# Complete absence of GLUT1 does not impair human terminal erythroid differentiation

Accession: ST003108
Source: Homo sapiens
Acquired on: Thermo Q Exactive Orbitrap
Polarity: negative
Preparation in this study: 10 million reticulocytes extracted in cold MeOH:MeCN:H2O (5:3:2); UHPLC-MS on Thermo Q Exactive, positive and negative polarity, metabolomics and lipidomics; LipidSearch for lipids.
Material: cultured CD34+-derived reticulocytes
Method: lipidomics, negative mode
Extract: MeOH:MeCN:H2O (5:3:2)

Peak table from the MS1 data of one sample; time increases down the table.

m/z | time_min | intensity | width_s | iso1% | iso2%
271.192 | 1.26 | 8.1e3 | 3 | - | -
275.166 | 1.27 | 2.6e4 | 3 | - | -
265.156 | 1.28 | 9.2e3 | 8 | - | -
309.171 | 1.28 | 6.5e4 | 3 | 23 | -
222.077 | 1.28 | 1.9e4 | 3 | - | -
417.155 | 1.28 | 1.2e4 | 5 | - | -
204.124 | 1.28 | 7.6e3 | 4 | - | -
305.023 | 1.29 | 9.1e3 | 4 | - | -
239.067 | 1.29 | 8.9e3 | 7 | - | -
195.102 | 1.29 | 8.1e3 | 3 | - | -
242.966 | 1.29 | 7.4e3 | 3 | - | -
293.176 | 1.29 | 1.6e5 | 6 | - | -
208.950 | 1.29 | 4.1e4 | 107 | - | -
785.173 | 1.29 | 2.3e4 | 2 | - | -
373.142 | 1.29 | 1.6e4 | 2 | - | -
815.179 | 1.29 | 1.2e4 | 11 | - | -
159.014 | 1.29 | 9.6e3 | 5 | - | -
369.925 | 1.29 | 9.3e3 | 7 | - | -
247.170 | 1.30 | 1.5e5 | 3 | 19 | -
1115.213 | 1.30 | 1.3e4 | 22 | - | -
440.266 | 1.30 | 1.1e4 | 2 | - | -
257.140 | 1.30 | 9.3e3 | 3 | - | -
215.051 | 1.31 | 1.1e4 | 6 | - | -
162.019 | 1.31 | 1.1e4 | 23 | - | -
188.092 | 1.31 | 8.6e3 | 6 | - | -
134.060 | 1.31 | 7.8e3 | 7 | - | -
144.074 | 1.31 | 6.9e3 | 3 | - | -
166.063 | 1.32 | 1.0e5 | 3 | - | -
151.039 | 1.32 | 5.1e4 | 3 | - | -
330.980 | 1.32 | 1.9e4 | 6 | - | -
237.973 | 1.32 | 1.5e4 | 10 | - | -
231.143 | 1.32 | 1.2e4 | 15 | - | -
175.133 | 1.32 | 1.0e4 | 4 | - | -
205.159 | 1.32 | 9.3e3 | 6 | - | -
245.140 | 1.32 | 8.9e3 | 11 | - | -
177.077 | 1.32 | 8.8e3 | 3 | - | -
475.201 | 1.32 | 5.2e4 | 2 | 24 | -
394.976 | 1.32 | 3.6e4 | 2 | - | -
167.070 | 1.32 | 2.8e4 | 3 | - | -
157.035 | 1.32 | 1.9e4 | 61 | - | -
417.228 | 1.32 | 1.7e4 | 2 | - | -
241.119 | 1.32 | 1.0e4 | 7 | - | -
261.135 | 1.32 | 9.1e3 | 3 | - | -
238.975 | 1.32 | 7.8e3 | 4 | - | -
282.252 | 1.33 | 1.1e4 | 21 | - | -
267.135 | 1.33 | 8.9e3 | 5 | - | -
198.077 | 1.33 | 8.6e3 | 5 | - | -
179.101 | 1.33 | 8.4e3 | 4 | - | -
283.228 | 1.33 | 8.1e3 | 7 | - | -
193.086 | 1.34 | 7.4e4 | 4 | - | -
427.234 | 1.34 | 5.9e4 | 2 | 23 | -
487.255 | 1.34 | 4.0e4 | 2 | 24 | -
490.229 | 1.34 | 2.3e4 | 2 | - | -
238.948 | 1.34 | 1.0e4 | 11 | - | -
301.166 | 1.34 | 8.0e3 | 3 | - | -
243.160 | 1.34 | 3.1e4 | 4 | - | -
132.044 | 1.34 | 9.7e3 | 14 | - | -
244.155 | 1.34 | 9.3e3 | 5 | - | -
178.061 | 1.34 | 8.6e3 | 7 | - | -
395.244 | 1.35 | 1.4e4 | 5 | - | -
219.125 | 1.35 | 9.6e3 | 3 | - | -
238.156 | 1.35 | 9.5e3 | 4 | - | -
183.066 | 1.35 | 8.5e3 | 5 | - | -
341.208 | 1.35 | 8.1e3 | 2 | - | -
495.260 | 1.36 | 9.3e4 | 2 | 25 | -
311.187 | 1.36 | 5.2e4 | 2 | - | -
349.202 | 1.36 | 1.7e4 | 2 | - | -
229.144 | 1.36 | 1.5e4 | 60 | - | -
173.092 | 1.36 | 9.7e3 | 4 | - | -
128.070 | 1.36 | 8.4e3 | 7 | - | -
190.099 | 1.36 | 1.6e5 | 3 | 13 | -
267.197 | 1.36 | 1.6e4 | 7 | - | -
373.045 | 1.36 | 8.9e3 | 3 | - | -
229.930 | 1.36 | 8.6e3 | 4 | - | -
461.116 | 1.36 | 8.5e3 | 4 | - | -
447.134 | 1.37 | 7.5e4 | 3 | 17 | -
394.976 | 1.37 | 5.0e4 | 2 | - | -
383.208 | 1.37 | 1.4e4 | 2 | - | -
242.140 | 1.37 | 1.1e4 | 16 | - | -
251.140 | 1.37 | 9.1e3 | 4 | - | -
426.968 | 1.38 | 3.6e4 | 2 | - | -
275.165 | 1.38 | 3.2e4 | 3 | - | -
259.137 | 1.38 | 2.2e4 | 2 | - | -
295.109 | 1.38 | 7.7e4 | 3 | 17 | -
217.087 | 1.38 | 2.1e4 | 2 | - | -
299.026 | 1.38 | 1.4e4 | 24 | - | -
949.163 | 1.38 | 1.0e4 | 4 | - | -
238.120 | 1.38 | 1.0e4 | 3 | - | -
271.191 | 1.38 | 1.0e4 | 3 | - | -
295.228 | 1.38 | 9.9e3 | 7 | - | -
376.987 | 1.38 | 9.9e3 | 8 | - | -
257.140 | 1.38 | 9.5e3 | 2 | - | -
283.111 | 1.39 | 1.3e5 | 2 | 13 | -
411.239 | 1.39 | 2.5e4 | 5 | - | -
281.121 | 1.39 | 1.5e4 | 4 | - | -
245.150 | 1.39 | 1.2e4 | 25 | - | -
256.200 | 1.39 | 1.1e4 | 3 | - | -
359.015 | 1.39 | 1.1e4 | 18 | - | -
269.176 | 1.39 | 9.1e3 | 3 | - | -
153.055 | 1.39 | 9.1e3 | 7 | - | -
